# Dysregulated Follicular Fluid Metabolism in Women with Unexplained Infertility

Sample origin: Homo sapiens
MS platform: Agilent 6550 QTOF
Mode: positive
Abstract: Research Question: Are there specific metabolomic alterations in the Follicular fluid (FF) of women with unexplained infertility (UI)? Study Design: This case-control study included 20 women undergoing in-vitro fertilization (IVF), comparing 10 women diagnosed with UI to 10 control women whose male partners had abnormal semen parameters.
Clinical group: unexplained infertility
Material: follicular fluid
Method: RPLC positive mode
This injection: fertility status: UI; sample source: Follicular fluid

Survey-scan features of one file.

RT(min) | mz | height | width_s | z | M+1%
4.01 | 140.0698 | 6.6e2 | 35 | - | -
4.01 | 186.0667 | 6.5e2 | 74 | - | -
4.01 | 231.0821 | 6.3e2 | 39 | - | -
4.01 | 420.2568 | 5.5e2 | 14 | - | -
4.09 | 159.0900 | 9.5e3 | 111 | - | -
4.09 | 158.1164 | 8.5e3 | 18 | - | -
4.09 | 377.1401 | 6.9e3 | 14 | - | -
4.09 | 275.1253 | 3.6e3 | 24 | - | -
4.09 | 271.1542 | 1.9e3 | 18 | - | -
4.09 | 299.1514 | 1.9e3 | 35 | - | -
4.09 | 200.0924 | 1.9e3 | 37 | - | -
4.09 | 211.1047 | 1.4e3 | 20 | - | -
4.09 | 295.1223 | 1.3e3 | 30 | - | -
4.09 | 305.1202 | 1.2e3 | 13 | - | -
4.09 | 352.2299 | 1.2e3 | 29 | - | -
4.09 | 329.1568 | 1.2e3 | 25 | - | -
4.09 | 274.1279 | 1.1e3 | 35 | - | -
4.09 | 154.0865 | 1.0e3 | 35 | - | -
4.09 | 169.0464 | 6.0e2 | 38 | - | -
4.09 | 227.0831 | 5.5e2 | 33 | - | -
4.14 | 247.1064 | 1.5e4 | 65 | 1 | 19
4.14 | 109.0750 | 1.5e4 | 16 | - | -
4.14 | 264.1341 | 1.1e4 | 43 | 1 | 29
4.14 | 151.0749 | 9.2e3 | 73 | - | -
4.14 | 114.0656 | 6.7e3 | 68 | - | -
4.14 | 290.1946 | 4.3e3 | 34 | - | -
4.14 | 114.1269 | 4.2e3 | 20 | - | -
4.14 | 263.1268 | 3.9e3 | 32 | - | -
4.14 | 184.0963 | 3.7e3 | 16 | - | -
4.14 | 181.0833 | 3.4e3 | 45 | - | -
4.14 | 267.1213 | 3.1e3 | 60 | - | -
4.14 | 291.1395 | 2.5e3 | 32 | - | -
4.14 | 241.1095 | 2.4e3 | 32 | - | -
4.14 | 303.1040 | 2.3e3 | 14 | - | -
4.14 | 156.1376 | 2.1e3 | 16 | - | -
4.14 | 243.1683 | 2.1e3 | 20 | - | -
4.14 | 202.1424 | 2.1e3 | 22 | - | -
4.14 | 177.0329 | 2.0e3 | 126 | - | -
4.14 | 164.0712 | 1.9e3 | 21 | - | -
4.14 | 162.0918 | 1.7e3 | 47 | - | -
4.14 | 252.1422 | 1.6e3 | 34 | - | -
4.14 | 142.0489 | 1.5e3 | 65 | - | -
4.14 | 209.0796 | 1.5e3 | 89 | - | -
4.14 | 152.0512 | 1.4e3 | 35 | - | -
4.14 | 223.0621 | 1.3e3 | 30 | - | -
4.14 | 170.0887 | 1.2e3 | 46 | - | -
4.14 | 157.0803 | 1.2e3 | 25 | - | -
4.14 | 178.0256 | 1.0e3 | 47 | - | -
4.14 | 252.1198 | 9.3e2 | 22 | - | -
4.14 | 155.0818 | 9.3e2 | 36 | - | -
4.14 | 241.1430 | 8.9e2 | 25 | - | -
4.14 | 258.1090 | 8.7e2 | 49 | - | -
4.14 | 331.1321 | 8.7e2 | 32 | - | -
4.14 | 140.0536 | 8.1e2 | 26 | - | -
4.14 | 355.1618 | 7.5e2 | 14 | - | -
4.14 | 365.1039 | 7.0e2 | 62 | - | -
4.14 | 316.1342 | 6.0e2 | 25 | - | -
4.21 | 156.1011 | 1.3e4 | 16 | - | -
4.21 | 229.0677 | 6.8e3 | 16 | - | -
4.21 | 199.1294 | 6.3e3 | 21 | - | -
4.21 | 309.2366 | 5.8e3 | 40 | 1 | 19
4.21 | 113.1064 | 4.4e3 | 68 | - | -
4.21 | 345.1519 | 3.6e3 | 22 | - | -
4.21 | 213.1575 | 3.2e3 | 48 | - | -
4.21 | 330.1895 | 2.9e3 | 35 | 1 | 26
4.21 | 235.0961 | 2.7e3 | 34 | - | -
4.21 | 184.1327 | 2.6e3 | 20 | - | -
4.21 | 129.1013 | 2.3e3 | 51 | - | -
4.21 | 196.0935 | 2.0e3 | 61 | - | -
4.21 | 313.1613 | 1.9e3 | 51 | - | -
4.21 | 138.0916 | 1.9e3 | 87 | - | -
4.21 | 224.1263 | 1.9e3 | 22 | - | -
4.21 | 236.1279 | 1.6e3 | 49 | - | -
4.21 | 180.1029 | 1.5e3 | 26 | - | -
4.21 | 124.0398 | 1.4e3 | 61 | - | -
4.21 | 171.0995 | 1.4e3 | 16 | - | -
4.21 | 376.1941 | 1.3e3 | 16 | - | -
4.21 | 323.1691 | 1.2e3 | 39 | - | -
4.21 | 103.0386 | 1.2e3 | 18 | - | -
4.21 | 320.2047 | 1.1e3 | 42 | - | -
4.21 | 309.1659 | 1.0e3 | 16 | - | -
4.21 | 158.0817 | 1.0e3 | 56 | - | -
4.21 | 203.1443 | 9.0e2 | 40 | - | -
4.21 | 254.1445 | 9.0e2 | 25 | - | -
4.21 | 122.9565 | 8.0e2 | 56 | - | -
4.21 | 256.1534 | 7.9e2 | 22 | - | -
4.21 | 276.1434 | 7.8e2 | 41 | - | -
4.21 | 140.0725 | 6.6e2 | 48 | - | -
4.21 | 310.1703 | 6.4e2 | 48 | - | -
4.29 | 209.1635 | 1.4e4 | 18 | - | -
4.29 | 142.0857 | 6.3e3 | 22 | - | -
4.29 | 168.0646 | 5.9e3 | 22 | - | -
4.29 | 210.1123 | 3.5e3 | 26 | - | -
4.29 | 232.0937 | 2.1e3 | 25 | - | -
4.29 | 191.0857 | 1.7e3 | 64 | - | -
4.29 | 224.0925 | 7.1e2 | 34 | - | -
4.35 | 111.0801 | 1.3e4 | 97 | - | -
4.35 | 133.0848 | 1.1e4 | 18 | - | -
4.35 | 215.1257 | 8.4e3 | 26 | - | -
4.35 | 112.0470 | 7.4e3 | 424 | - | -
4.35 | 284.2051 | 6.4e3 | 13 | - | -
4.35 | 191.0290 | 5.6e3 | 13 | - | -
4.35 | 116.1064 | 4.0e3 | 30 | - | -
4.35 | 132.1007 | 2.1e3 | 26 | - | -
4.35 | 198.1135 | 1.4e3 | 65 | - | -
4.35 | 242.1383 | 9.1e2 | 43 | - | -
4.44 | 229.1025 | 9.3e3 | 34 | - | -
4.44 | 303.1395 | 5.8e3 | 22 | - | -
4.44 | 286.1637 | 4.5e3 | 22 | - | -
4.44 | 147.0441 | 4.3e3 | 39 | - | -
4.44 | 152.0706 | 4.1e3 | 78 | - | -
4.44 | 237.1462 | 3.9e3 | 35 | - | -
4.44 | 147.0904 | 3.9e3 | 30 | - | -
4.44 | 149.0954 | 3.0e3 | 60 | - | -
4.44 | 216.1579 | 3.0e3 | 22 | - | -
4.44 | 169.1232 | 2.5e3 | 44 | - | -
4.44 | 163.1122 | 2.4e3 | 63 | - | -
4.44 | 240.1215 | 2.4e3 | 13 | - | -
4.44 | 185.1167 | 2.2e3 | 43 | - | -
4.44 | 180.0204 | 2.1e3 | 17 | - | -
4.44 | 221.1161 | 2.0e3 | 64 | - | -
4.44 | 139.0494 | 1.9e3 | 112 | - | -
4.44 | 193.0876 | 1.7e3 | 26 | - | -
4.44 | 279.1217 | 1.7e3 | 22 | - | -
4.44 | 287.1420 | 1.7e3 | 26 | - | -
4.44 | 254.1944 | 1.6e3 | 35 | - | -
4.44 | 222.1121 | 1.5e3 | 84 | - | -
4.44 | 409.2156 | 1.4e3 | 17 | - | -
4.44 | 189.1262 | 1.3e3 | 59 | - | -
4.44 | 251.1990 | 1.3e3 | 56 | - | -
4.44 | 151.0375 | 1.2e3 | 57 | - | -
4.44 | 255.1221 | 1.1e3 | 47 | - | -
4.44 | 287.1625 | 1.0e3 | 17 | - | -
4.44 | 300.1797 | 1.0e3 | 54 | - | -
4.44 | 149.1313 | 9.8e2 | 52 | - | -
4.44 | 285.1727 | 9.8e2 | 30 | - | -
4.44 | 272.1544 | 9.2e2 | 22 | - | -
4.44 | 281.1699 | 8.8e2 | 26 | - | -
4.44 | 219.1009 | 8.7e2 | 34 | - | -
4.51 | 281.1036 | 1.4e4 | 22 | - | -
4.51 | 128.1063 | 1.2e4 | 26 | - | -
4.51 | 101.0593 | 1.0e4 | 18 | - | -
4.51 | 213.1460 | 8.5e3 | 13 | - | -
4.51 | 295.1530 | 5.8e3 | 18 | 1 | 23
4.51 | 355.0616 | 5.0e3 | 39 | 1 | 20
4.51 | 173.0803 | 4.9e3 | 27 | - | -
4.51 | 192.1038 | 4.5e3 | 26 | - | -
4.51 | 283.1016 | 4.1e3 | 22 | - | -
4.51 | 332.2054 | 4.1e3 | 18 | - | -
4.51 | 251.1253 | 4.0e3 | 38 | - | -
4.51 | 334.2202 | 3.2e3 | 30 | - | -
4.51 | 150.0908 | 3.1e3 | 68 | - | -
4.51 | 227.1304 | 2.8e3 | 47 | - | -
4.51 | 156.0661 | 2.7e3 | 31 | - | -
4.51 | 274.1626 | 2.7e3 | 39 | - | -
4.51 | 271.1576 | 2.7e3 | 22 | - | -
4.51 | 360.2360 | 2.6e3 | 13 | - | -
4.51 | 282.1469 | 2.5e3 | 18 | - | -
4.51 | 267.1580 | 2.3e3 | 38 | - | -
4.51 | 249.1109 | 2.3e3 | 70 | - | -
4.51 | 167.0842 | 2.2e3 | 35 | - | -
4.51 | 207.1000 | 2.2e3 | 43 | - | -
4.51 | 281.1378 | 2.2e3 | 35 | - | -
4.51 | 212.1632 | 2.1e3 | 22 | - | -
4.51 | 214.0868 | 2.0e3 | 22 | - | -
4.51 | 448.2300 | 1.9e3 | 22 | - | -
4.51 | 213.1099 | 1.9e3 | 46 | - | -
4.51 | 214.1450 | 1.8e3 | 29 | - | -
4.51 | 273.1062 | 1.8e3 | 34 | - | -
4.51 | 291.1953 | 1.5e3 | 29 | - | -
4.51 | 269.0886 | 1.3e3 | 90 | - | -
4.51 | 403.1725 | 1.1e3 | 22 | - | -
4.51 | 366.2370 | 9.4e2 | 29 | - | -
4.57 | 257.0560 | 7.3e3 | 17 | - | -
4.57 | 302.1144 | 7.3e3 | 17 | - | -
4.57 | 333.1491 | 7.0e3 | 17 | - | -
4.57 | 170.1166 | 5.3e3 | 35 | - | -
4.57 | 243.1188 | 5.3e3 | 29 | - | -
4.57 | 408.2708 | 3.4e3 | 34 | - | -
4.57 | 183.1008 | 3.4e3 | 76 | - | -
4.57 | 257.1468 | 3.0e3 | 51 | - | -
4.57 | 149.0592 | 2.9e3 | 38 | - | -
4.57 | 318.2254 | 2.7e3 | 31 | - | -
4.57 | 288.1786 | 2.0e3 | 62 | - | -
4.57 | 134.9687 | 1.7e3 | 243 | - | -
4.57 | 381.2210 | 1.7e3 | 30 | - | -
4.57 | 385.1959 | 1.6e3 | 36 | - | -
4.57 | 255.1595 | 1.5e3 | 26 | - | -
4.57 | 320.2412 | 1.3e3 | 34 | - | -
4.57 | 155.0694 | 1.3e3 | 75 | - | -
4.57 | 148.0755 | 1.3e3 | 56 | - | -
4.57 | 144.0599 | 1.2e3 | 34 | - | -
4.57 | 168.1376 | 1.2e3 | 35 | - | -
4.57 | 196.1324 | 1.0e3 | 62 | - | -
4.57 | 184.0992 | 9.6e2 | 18 | - | -
4.65 | 282.1888 | 2.7e3 | 21 | - | -
4.65 | 130.1218 | 2.2e3 | 21 | - | -
4.65 | 317.1555 | 1.7e3 | 25 | - | -
4.65 | 368.7155 | 7.1e2 | 75 | - | -
4.73 | 351.2833 | 9.1e3 | 25 | 1 | 22
